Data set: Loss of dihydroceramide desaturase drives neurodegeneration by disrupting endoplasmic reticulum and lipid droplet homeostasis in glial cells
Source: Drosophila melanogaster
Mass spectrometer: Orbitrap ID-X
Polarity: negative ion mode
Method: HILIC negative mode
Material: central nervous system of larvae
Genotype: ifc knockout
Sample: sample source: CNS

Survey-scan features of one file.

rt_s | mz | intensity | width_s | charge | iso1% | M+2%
378 | 99.045 | 2.4e3 | 40 | - | - | -
378 | 101.036 | 2.3e3 | 16 | - | - | -
378 | 160.015 | 2.2e3 | 35 | - | - | -
378 | 135.020 | 2.2e3 | 25 | - | - | -
378 | 87.003 | 2.2e3 | 29 | - | - | -
378 | 136.943 | 2.1e3 | 22 | - | - | -
380 | 253.218 | 8.9e3 | 14 | 1 | 25 | -
380 | 101.024 | 8.9e3 | 11 | - | - | -
380 | 147.027 | 8.1e3 | 9 | - | - | -
380 | 129.019 | 7.5e3 | 20 | - | - | -
380 | 92.022 | 6.4e3 | 90 | - | - | -
380 | 297.244 | 4.8e3 | 12 | - | - | -
380 | 295.808 | 4.1e3 | 14 | - | - | -
380 | 343.020 | 3.9e3 | 12 | - | - | -
380 | 144.020 | 3.9e3 | 37 | - | - | -
380 | 143.025 | 3.2e3 | 12 | - | - | -
380 | 155.036 | 2.9e3 | 11 | - | - | -
380 | 159.067 | 2.8e3 | 11 | - | - | -
380 | 133.014 | 2.7e3 | 14 | - | - | -
380 | 145.051 | 2.7e3 | 24 | - | - | -
380 | 78.958 | 2.6e3 | 18 | - | - | -
380 | 190.073 | 2.5e3 | 14 | - | - | -
380 | 173.046 | 2.5e3 | 16 | - | - | -
380 | 182.036 | 2.5e3 | 18 | - | - | -
380 | 164.046 | 2.5e3 | 56 | - | - | -
380 | 120.020 | 2.4e3 | 18 | - | - | -
380 | 179.054 | 2.4e3 | 14 | - | - | -
380 | 105.935 | 2.4e3 | 18 | - | - | -
380 | 164.035 | 2.2e3 | 14 | - | - | -
380 | 257.240 | 2.1e3 | 14 | - | - | -
380 | 203.057 | 2.1e3 | 14 | - | - | -
380 | 170.082 | 2.0e3 | 20 | - | - | -
380 | 103.004 | 2.0e3 | 33 | - | - | -
380 | 129.092 | 1.8e3 | 61 | - | - | -
380 | 120.028 | 1.8e3 | 42 | - | - | -
380 | 199.097 | 1.8e3 | 44 | - | - | -
381 | 255.229 | 1.6e4 | 44 | - | - | -
381 | 96.977 | 1.0e4 | 40 | - | - | -
381 | 102.055 | 7.7e3 | 11 | - | - | -
381 | 164.072 | 6.3e3 | 18 | - | - | -
381 | 106.041 | 4.6e3 | 20 | - | - | -
381 | 439.086 | 4.2e3 | 14 | - | - | -
381 | 85.004 | 4.0e3 | 24 | - | - | -
381 | 155.046 | 3.8e3 | 24 | - | - | -
381 | 167.036 | 3.4e3 | 12 | - | - | -
381 | 108.020 | 3.4e3 | 9 | - | - | -
381 | 157.087 | 3.1e3 | 12 | - | - | -
381 | 158.047 | 3.0e3 | 27 | - | - | -
381 | 137.940 | 2.6e3 | 22 | - | - | -
381 | 146.036 | 2.6e3 | 38 | - | - | -
381 | 107.050 | 2.4e3 | 29 | - | - | -
381 | 125.024 | 2.3e3 | 18 | - | - | -
381 | 327.309 | 2.1e3 | 20 | - | - | -
381 | 114.039 | 2.0e3 | 24 | - | - | -
381 | 285.271 | 1.9e3 | 12 | - | - | -
381 | 191.056 | 1.8e3 | 31 | - | - | -
381 | 150.989 | 1.7e3 | 37 | - | - | -
383 | 89.024 | 1.6e4 | 40 | - | - | -
383 | 487.132 | 8.7e3 | 5 | - | - | -
383 | 107.025 | 6.6e3 | 30 | - | - | -
383 | 118.051 | 6.5e3 | 7 | - | - | -
383 | 109.041 | 5.3e3 | 7 | - | - | -
383 | 172.958 | 5.0e3 | 24 | - | - | -
383 | 105.046 | 3.0e3 | 12 | - | - | -
383 | 72.993 | 2.9e3 | 16 | - | - | -
383 | 153.030 | 2.3e3 | 9 | - | - | -
385 | 511.109 | 8.9e3 | 7 | - | - | -
385 | 323.029 | 7.0e3 | 9 | - | - | -
385 | 300.049 | 5.1e3 | 11 | - | - | -
385 | 194.906 | 2.6e3 | 5 | - | - | -
385 | 182.059 | 2.4e3 | 11 | - | - | -
385 | 173.047 | 1.8e3 | 15 | - | - | -
387 | 104.034 | 1.8e4 | 7 | 1 | 14 | -
387 | 96.969 | 1.4e4 | 7 | - | - | -
387 | 103.040 | 1.2e4 | 13 | - | - | -
387 | 251.004 | 7.9e3 | 11 | - | - | -
387 | 85.030 | 7.8e3 | 15 | - | - | -
387 | 303.053 | 5.1e3 | 7 | - | - | -
387 | 328.982 | 4.6e3 | 9 | - | - | -
387 | 141.031 | 3.1e3 | 7 | - | - | -
387 | 250.008 | 2.3e3 | 9 | - | - | -
389 | 101.024 | 1.7e4 | 13 | - | - | -
389 | 116.928 | 1.4e4 | 17 | - | - | -
389 | 145.013 | 9.1e3 | 7 | - | - | -
389 | 168.989 | 6.6e3 | 9 | - | - | -
389 | 120.057 | 3.8e3 | 23 | - | - | -
389 | 169.012 | 3.6e3 | 9 | - | - | -
389 | 99.926 | 2.9e3 | 15 | - | - | -
389 | 133.014 | 2.4e3 | 13 | - | - | -
389 | 232.925 | 2.1e3 | 15 | - | - | -
390 | 115.051 | 3.8e3 | 11 | - | - | -
390 | 85.004 | 2.6e3 | 7 | - | - | -
390 | 146.046 | 2.3e3 | 17 | - | - | -
390 | 166.957 | 1.8e3 | 11 | - | - | -
390 | 145.052 | 1.7e3 | 8 | - | - | -
392 | 88.040 | 9.9e3 | 8 | - | - | -
392 | 112.052 | 7.3e3 | 26 | - | - | -
392 | 154.947 | 7.0e3 | 9 | - | - | -
392 | 172.958 | 6.5e3 | 8 | - | - | -
392 | 132.020 | 5.8e3 | 13 | - | - | -
392 | 125.900 | 5.7e3 | 32 | - | - | -
392 | 235.954 | 5.1e3 | 8 | - | - | -
392 | 109.041 | 4.8e3 | 13 | - | - | -
392 | 130.041 | 4.6e3 | 25 | - | - | -
392 | 75.009 | 4.3e3 | 13 | - | - | -
392 | 144.975 | 3.9e3 | 11 | - | - | -
392 | 162.031 | 3.4e3 | 9 | - | - | -
392 | 108.020 | 3.0e3 | 17 | - | - | -
392 | 143.035 | 2.9e3 | 15 | - | - | -
392 | 153.030 | 2.8e3 | 8 | - | - | -
392 | 136.040 | 2.8e3 | 9 | - | - | -
392 | 90.971 | 2.3e3 | 9 | - | - | -
394 | 93.009 | 2.4e4 | 9 | - | - | -
394 | 134.047 | 1.2e4 | 19 | - | - | -
394 | 236.031 | 1.1e4 | 8 | - | - | -
394 | 148.040 | 9.5e3 | 19 | - | - | -
394 | 80.965 | 9.0e3 | 15 | - | - | -
394 | 100.986 | 8.8e3 | 13 | - | - | -
394 | 174.957 | 7.3e3 | 21 | - | - | -
394 | 244.059 | 6.4e3 | 20 | - | - | -
394 | 116.025 | 6.0e3 | 15 | - | - | -
394 | 137.036 | 4.9e3 | 15 | - | - | -
394 | 133.041 | 4.6e3 | 24 | - | - | -
394 | 141.030 | 4.2e3 | 9 | - | - | -
394 | 116.934 | 3.9e3 | 15 | - | - | -
394 | 142.041 | 3.3e3 | 15 | - | - | -
394 | 129.056 | 3.3e3 | 21 | - | - | -
394 | 148.052 | 2.8e3 | 15 | - | - | -
394 | 140.917 | 2.5e3 | 6 | - | - | -
394 | 170.997 | 2.3e3 | 13 | - | - | -
394 | 217.022 | 2.2e3 | 8 | - | - | -
394 | 122.025 | 2.2e3 | 15 | - | - | -
394 | 156.067 | 2.0e3 | 9 | - | - | -
394 | 154.942 | 2.0e3 | 33 | - | - | -
396 | 122.907 | 8.9e3 | 8 | - | - | -
396 | 174.946 | 8.1e3 | 11 | - | - | -
396 | 312.026 | 7.4e3 | 6 | - | - | -
396 | 194.906 | 6.8e3 | 9 | - | - | -
396 | 160.025 | 6.4e3 | 13 | - | - | -
396 | 229.012 | 6.2e3 | 9 | - | - | -
396 | 135.045 | 5.2e3 | 21 | - | - | -
396 | 125.036 | 3.8e3 | 19 | - | - | -
396 | 274.105 | 3.1e3 | 8 | - | - | -
396 | 161.046 | 2.7e3 | 35 | - | - | -
396 | 132.929 | 2.3e3 | 17 | - | - | -
396 | 107.934 | 2.2e3 | 17 | - | - | -
396 | 137.940 | 1.8e3 | 23 | - | - | -
398 | 254.913 | 1.6e4 | 6 | - | - | -
398 | 96.960 | 9.2e3 | 8 | - | - | -
398 | 159.965 | 2.7e3 | 15 | - | - | -
398 | 93.035 | 2.6e3 | 25 | - | - | -
398 | 180.952 | 2.6e3 | 11 | - | - | -
398 | 198.917 | 2.4e3 | 10 | - | - | -
400 | 194.941 | 6.5e3 | 13 | - | - | -
400 | 118.951 | 5.8e3 | 8 | - | - | -
402 | 488.879 | 7.9e3 | 8 | - | - | -
402 | 196.892 | 2.8e3 | 17 | - | - | -
402 | 194.937 | 2.0e3 | 23 | - | - | -
402 | 96.963 | 1.8e3 | 21 | - | - | -
404 | 610.802 | 1.7e4 | 19 | 1 | 6 | 6
404 | 512.825 | 1.4e4 | 23 | - | - | -
404 | 158.923 | 7.1e3 | 11 | - | - | -
404 | 196.951 | 6.2e3 | 11 | - | - | -
404 | 96.961 | 4.7e3 | 8 | - | - | -
404 | 586.855 | 4.7e3 | 10 | - | - | -
404 | 198.918 | 3.9e3 | 56 | - | - | -
404 | 308.058 | 3.4e3 | 67 | - | - | -
404 | 706.817 | 2.2e3 | 25 | - | - | -
404 | 144.020 | 2.1e3 | 10 | - | - | -
406 | 294.928 | 3.3e3 | 11 | - | - | -
406 | 292.914 | 2.0e3 | 17 | - | - | -
408 | 390.901 | 2.3e4 | 15 | - | - | -
408 | 135.945 | 4.6e3 | 23 | 1 | 19 | -
408 | 644.910 | 3.1e3 | 23 | - | - | -
408 | 118.041 | 2.4e3 | 17 | - | - | -
408 | 96.964 | 2.2e3 | 11 | - | - | -
408 | 142.041 | 2.1e3 | 8 | - | - | -
408 | 129.055 | 2.0e3 | 17 | - | - | -
408 | 742.888 | 1.9e3 | 23 | - | - | -
408 | 98.967 | 1.7e3 | 15 | - | - | -
409 | 414.847 | 6.6e3 | 21 | - | - | -
409 | 156.946 | 6.4e3 | 29 | - | - | -
409 | 608.839 | 4.1e3 | 29 | - | - | -
409 | 439.088 | 3.3e3 | 12 | - | - | -
411 | 341.109 | 8.1e3 | 10 | 1 | 13 | -
411 | 174.957 | 6.7e3 | 12 | - | - | -
411 | 347.041 | 5.7e3 | 12 | - | - | -
411 | 302.534 | 4.1e3 | 12 | - | - | -
411 | 133.010 | 2.9e3 | 12 | - | - | -
411 | 120.056 | 1.7e3 | 8 | - | - | -
413 | 510.862 | 4.8e3 | 33 | - | - | -
413 | 157.123 | 3.3e3 | 21 | - | - | -
413 | 134.016 | 2.7e3 | 13 | - | - | -
413 | 108.020 | 2.3e3 | 10 | - | - | -
415 | 230.991 | 7.8e3 | 15 | - | - | -
415 | 115.003 | 5.7e3 | 12 | - | - | -
415 | 152.986 | 5.6e3 | 8 | - | - | -
415 | 179.056 | 4.9e3 | 17 | - | - | -
415 | 94.013 | 3.1e3 | 10 | - | - | -
415 | 275.022 | 3.0e3 | 8 | - | - | -
415 | 144.020 | 2.1e3 | 14 | - | - | -
417 | 140.010 | 4.6e3 | 19 | - | - | -
417 | 85.029 | 2.8e3 | 15 | - | - | -
417 | 229.012 | 2.7e3 | 12 | - | - | -
417 | 71.014 | 2.0e3 | 19 | - | - | -
419 | 333.060 | 6.1e3 | 12 | - | - | -
419 | 75.009 | 2.9e3 | 23 | - | - | -
419 | 100.040 | 2.2e3 | 25 | - | - | -
419 | 93.035 | 2.1e3 | 13 | - | - | -
421 | 91.030 | 2.2e4 | 10 | - | - | -
421 | 76.970 | 4.6e3 | 10 | - | - | -
421 | 132.020 | 3.8e3 | 12 | - | - | -
421 | 87.045 | 2.7e3 | 17 | - | - | -
421 | 124.040 | 2.5e3 | 25 | - | - | -
421 | 120.056 | 2.3e3 | 8 | - | - | -
421 | 107.050 | 2.2e3 | 31 | - | - | -
421 | 144.056 | 2.2e3 | 29 | - | - | -
421 | 534.808 | 1.9e3 | 29 | - | - | -
423 | 176.936 | 2.4e4 | 13 | - | - | -
423 | 135.045 | 5.5e3 | 19 | - | - | -
423 | 91.021 | 3.6e3 | 8 | - | - | -
423 | 164.071 | 3.2e3 | 17 | - | - | -
423 | 322.045 | 2.5e3 | 10 | - | - | -
423 | 112.040 | 2.5e3 | 12 | - | - | -
423 | 142.041 | 2.3e3 | 15 | - | - | -
423 | 630.821 | 2.2e3 | 27 | - | - | -
423 | 137.940 | 2.2e3 | 23 | - | - | -
423 | 632.784 | 2.2e3 | 13 | - | - | -
423 | 160.015 | 1.8e3 | 19 | - | - | -
425 | 334.880 | 1.2e4 | 38 | - | - | -
425 | 236.903 | 1.1e4 | 25 | - | - | -
425 | 216.928 | 8.3e3 | 65 | - | - | -
425 | 157.052 | 8.1e3 | 27 | - | - | -
425 | 412.883 | 7.8e3 | 42 | - | - | -
425 | 125.899 | 4.4e3 | 21 | - | - | -
425 | 96.009 | 4.4e3 | 19 | - | - | -
425 | 197.895 | 4.1e3 | 8 | - | - | -
425 | 111.020 | 4.0e3 | 19 | - | - | -
425 | 512.820 | 3.8e3 | 17 | - | - | -
425 | 503.163 | 2.8e3 | 13 | - | - | -
425 | 181.052 | 2.7e3 | 19 | - | - | -
425 | 129.019 | 2.6e3 | 27 | - | - | -
425 | 127.051 | 2.6e3 | 10 | - | - | -
425 | 237.989 | 2.4e3 | 13 | - | - | -
425 | 107.934 | 2.2e3 | 21 | - | - | -
425 | 155.046 | 2.2e3 | 17 | - | - | -
425 | 394.847 | 2.1e3 | 19 | - | - | -
425 | 87.003 | 2.0e3 | 40 | - | - | -
425 | 132.056 | 1.9e3 | 23 | - | - | -
427 | 157.123 | 4.4e3 | 17 | - | - | -
427 | 108.020 | 2.7e3 | 17 | - | - | -
427 | 158.036 | 2.5e3 | 27 | - | - | -
427 | 111.056 | 2.5e3 | 13 | - | - | -
427 | 105.046 | 2.0e3 | 31 | - | - | -
427 | 112.004 | 1.9e3 | 19 | - | - | -
429 | 144.975 | 3.0e3 | 21 | - | - | -
429 | 127.897 | 2.0e3 | 42 | - | - | -
431 | 98.025 | 2.3e4 | 8 | - | - | -
431 | 254.913 | 1.7e4 | 25 | - | - | -
431 | 524.000 | 1.1e4 | 10 | - | - | -
431 | 76.970 | 5.5e3 | 31 | - | - | -
431 | 346.055 | 4.9e3 | 10 | - | - | -
431 | 133.041 | 4.4e3 | 48 | - | - | -
431 | 109.041 | 4.2e3 | 17 | - | - | -
431 | 154.062 | 3.2e3 | 17 | - | - | -
431 | 118.041 | 2.8e3 | 11 | - | - | -
431 | 155.046 | 2.6e3 | 10 | - | - | -
431 | 85.004 | 2.3e3 | 15 | - | - | -
431 | 127.015 | 2.2e3 | 17 | - | - | -
431 | 132.056 | 2.2e3 | 10 | - | - | -
431 | 136.962 | 2.2e3 | 13 | - | - | -
431 | 103.015 | 2.1e3 | 21 | - | - | -
431 | 158.082 | 1.9e3 | 25 | - | - | -
431 | 239.007 | 1.8e3 | 27 | - | - | -
431 | 258.002 | 1.8e3 | 17 | - | - | -
433 | 116.035 | 2.4e4 | 15 | - | - | -
433 | 126.903 | 1.0e4 | 62 | - | - | -
433 | 356.999 | 9.7e3 | 10 | - | - | -
433 | 114.936 | 7.9e3 | 15 | - | - | -
433 | 283.259 | 7.3e3 | 15 | - | - | -
433 | 314.906 | 5.3e3 | 52 | - | - | -
433 | 125.900 | 4.7e3 | 25 | - | - | -
433 | 116.034 | 4.7e3 | 19 | - | - | -
433 | 170.997 | 4.0e3 | 21 | - | - | -
433 | 107.934 | 3.9e3 | 27 | - | - | -
433 | 621.978 | 3.5e3 | 10 | - | - | -
433 | 85.029 | 3.4e3 | 17 | - | - | -
433 | 137.035 | 3.2e3 | 10 | - | - | -
433 | 314.880 | 2.9e3 | 25 | - | - | -
433 | 148.051 | 2.5e3 | 11 | - | - | -
433 | 154.942 | 2.3e3 | 19 | - | - | -
433 | 115.051 | 2.2e3 | 23 | - | - | -
433 | 283.257 | 2.2e3 | 29 | - | - | -
433 | 158.047 | 1.8e3 | 21 | - | - | -
433 | 101.061 | 1.8e3 | 19 | - | - | -
434 | 100.040 | 3.2e3 | 58 | - | - | -
434 | 129.038 | 1.9e3 | 19 | - | - | -
436 | 117.019 | 4.5e3 | 17 | - | - | -
436 | 125.035 | 3.6e3 | 29 | - | - | -
436 | 99.926 | 2.9e3 | 23 | - | - | -
436 | 142.041 | 2.8e3 | 11 | - | - | -
436 | 136.040 | 2.6e3 | 42 | - | - | -
436 | 108.045 | 1.8e3 | 58 | - | - | -
436 | 156.057 | 1.7e3 | 36 | - | - | -
438 | 107.025 | 5.8e3 | 65 | - | - | -
438 | 144.975 | 3.7e3 | 10 | - | - | -
438 | 87.045 | 3.1e3 | 27 | - | - | -
438 | 181.052 | 3.0e3 | 23 | - | - | -
438 | 123.056 | 2.5e3 | 44 | - | - | -
438 | 86.025 | 2.3e3 | 10 | - | - | -
438 | 143.108 | 2.3e3 | 29 | - | - | -
438 | 136.962 | 2.2e3 | 10 | - | - | -
438 | 138.970 | 2.1e3 | 13 | - | - | -
438 | 172.958 | 2.0e3 | 15 | - | - | -
438 | 107.050 | 2.0e3 | 12 | - | - | -
438 | 274.873 | 1.9e3 | 29 | - | - | -
438 | 84.009 | 1.8e3 | 87 | - | - | -
440 | 89.024 | 1.7e4 | 111 | - | - | -
440 | 174.947 | 9.8e3 | 38 | - | - | -
440 | 135.045 | 6.7e3 | 13 | - | - | -
440 | 130.051 | 5.0e3 | 35 | - | - | -
440 | 118.951 | 4.7e3 | 25 | - | - | -
440 | 158.036 | 3.6e3 | 19 | - | - | -
440 | 162.982 | 3.3e3 | 42 | - | - | -
440 | 110.025 | 2.9e3 | 21 | - | - | -
440 | 115.051 | 2.7e3 | 8 | - | - | -
440 | 127.051 | 2.7e3 | 21 | - | - | -
440 | 108.020 | 2.6e3 | 15 | - | - | -
440 | 159.965 | 2.4e3 | 40 | - | - | -
440 | 105.046 | 2.2e3 | 10 | - | - | -
440 | 85.004 | 2.2e3 | 19 | - | - | -
442 | 98.025 | 2.2e4 | 13 | - | - | -
442 | 445.053 | 1.5e4 | 8 | - | - | -
442 | 157.123 | 5.0e3 | 27 | - | - | -
442 | 116.927 | 4.5e3 | 10 | - | - | -
442 | 106.041 | 4.4e3 | 40 | - | - | -
442 | 135.945 | 3.8e3 | 13 | - | - | -
442 | 164.072 | 3.6e3 | 23 | - | - | -
442 | 111.056 | 3.5e3 | 27 | - | - | -
442 | 144.020 | 3.2e3 | 35 | - | - | -
442 | 234.914 | 3.2e3 | 31 | - | - | -
442 | 180.952 | 3.2e3 | 42 | - | - | -
442 | 139.051 | 2.9e3 | 54 | - | - | -
442 | 252.925 | 2.9e3 | 31 | - | - | -
442 | 325.184 | 2.5e3 | 67 | - | - | -
442 | 132.056 | 2.5e3 | 17 | - | - | -
442 | 94.030 | 2.4e3 | 31 | - | - | -
442 | 155.046 | 2.3e3 | 8 | - | - | -
442 | 122.025 | 2.1e3 | 48 | - | - | -
442 | 129.030 | 1.9e3 | 25 | - | - | -
442 | 146.036 | 1.9e3 | 33 | - | - | -
442 | 122.907 | 1.8e3 | 25 | - | - | -
442 | 146.025 | 1.7e3 | 19 | - | - | -
444 | 289.033 | 9.9e3 | 10 | - | - | -
444 | 80.965 | 8.4e3 | 27 | - | - | -
444 | 124.040 | 3.8e3 | 36 | - | - | -
444 | 144.057 | 2.9e3 | 27 | - | - | -
444 | 122.036 | 2.5e3 | 48 | - | - | -
446 | 117.929 | 3.2e3 | 12 | - | - | -
446 | 266.088 | 2.6e3 | 8 | - | - | -
446 | 151.051 | 1.9e3 | 40 | - | - | -
446 | 99.045 | 1.8e3 | 40 | - | - | -
448 | 114.936 | 6.6e3 | 31 | - | - | -
448 | 91.021 | 3.8e3 | 21 | - | - | -
448 | 141.030 | 3.7e3 | 35 | - | - | -
448 | 154.062 | 3.3e3 | 29 | - | - | -
448 | 276.895 | 2.5e3 | 35 | - | - | -
448 | 241.217 | 2.5e3 | 56 | - | - | -
448 | 221.060 | 2.4e3 | 10 | - | - | -
448 | 93.035 | 2.4e3 | 13 | - | - | -
448 | 86.025 | 2.1e3 | 12 | - | - | -
448 | 135.020 | 2.0e3 | 23 | - | - | -
448 | 238.910 | 2.0e3 | 29 | - | - | -
448 | 163.025 | 1.9e3 | 15 | - | - | -
448 | 73.029 | 1.8e3 | 35 | - | - | -
448 | 100.004 | 1.8e3 | 56 | - | - | -
448 | 144.066 | 1.8e3 | 73 | - | - | -
450 | 137.036 | 4.5e3 | 21 | - | - | -
450 | 90.971 | 4.5e3 | 42 | - | - | -
450 | 88.004 | 4.1e3 | 10 | - | - | -
450 | 272.883 | 3.2e3 | 25 | - | - | -
450 | 172.958 | 3.1e3 | 17 | - | - | -
450 | 336.888 | 2.9e3 | 36 | - | - | -
450 | 120.057 | 2.9e3 | 33 | - | - | -
450 | 105.046 | 2.4e3 | 12 | - | - | -
450 | 112.004 | 2.4e3 | 13 | - | - | -
450 | 98.967 | 2.3e3 | 25 | - | - | -
450 | 94.993 | 1.8e3 | 37 | - | - | -
452 | 565.048 | 1.8e4 | 10 | - | - | -
452 | 147.030 | 6.0e3 | 56 | - | - | -
452 | 81.046 | 2.7e3 | 27 | - | - | -
452 | 158.944 | 1.9e3 | 31 | - | - | -
452 | 147.056 | 1.8e3 | 25 | - | - | -
452 | 118.918 | 1.7e3 | 60 | - | - | -
454 | 160.025 | 1.2e4 | 44 | - | - | -
454 | 80.965 | 9.1e3 | 270 | - | - | -
454 | 96.977 | 4.8e3 | 189 | - | - | -
454 | 129.019 | 4.0e3 | 33 | - | - | -
454 | 195.906 | 3.5e3 | 29 | - | - | -
454 | 142.041 | 3.1e3 | 50 | - | - | -
